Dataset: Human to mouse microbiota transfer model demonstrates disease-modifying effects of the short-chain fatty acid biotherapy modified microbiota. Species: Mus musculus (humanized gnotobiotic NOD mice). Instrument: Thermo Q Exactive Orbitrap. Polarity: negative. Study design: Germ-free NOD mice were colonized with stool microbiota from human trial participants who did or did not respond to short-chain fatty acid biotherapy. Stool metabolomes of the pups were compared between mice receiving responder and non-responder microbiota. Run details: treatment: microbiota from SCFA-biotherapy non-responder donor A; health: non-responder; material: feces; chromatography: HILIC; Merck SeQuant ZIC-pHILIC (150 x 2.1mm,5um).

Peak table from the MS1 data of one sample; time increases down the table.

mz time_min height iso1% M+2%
557.329 3.93 1.4e6 - -
281.189 3.95 2.1e6 - -
415.357 3.95 1.3e6 - -
281.207 3.96 2.6e6 - -
297.207 3.96 1.1e6 - -
601.286 3.98 2.0e6 - -
291.637 3.98 1.7e6 - -
447.347 3.98 1.4e6 - -
494.337 3.98 1.4e6 - -
290.180 3.99 1.8e6 - -
433.331 4.01 2.0e6 - -
275.131 4.01 1.7e6 - -
511.328 4.01 1.5e6 - -
197.118 4.01 1.2e6 - -
263.632 4.02 1.8e6 - -
541.266 4.02 1.2e6 - -
467.303 4.04 1.5e6 - -
539.358 4.04 1.3e6 - -
475.340 4.05 1.6e6 - -
357.228 4.05 1.4e6 - -
342.239 4.07 1.9e6 - -
277.201 4.07 1.6e6 - -
374.172 4.07 1.4e6 - -
312.299 4.07 1.1e6 - -
100.985 4.07 9.6e5 - -
143.108 4.08 2.2e6 - -
450.262 4.08 1.6e6 - -
645.494 4.08 1.1e6 - -
250.144 4.10 1.2e6 - -
809.468 4.12 1.6e6 - -
447.312 4.12 1.4e6 - -
411.238 4.12 1.3e6 - -
324.634 4.12 1.2e6 - -
178.083 4.12 9.3e5 - -
469.331 4.13 2.0e6 - -
359.280 4.13 1.8e6 - -
486.259 4.13 1.4e6 - -
276.121 4.13 1.4e6 - -
226.614 4.13 1.0e6 - -
457.337 4.13 9.6e5 - -
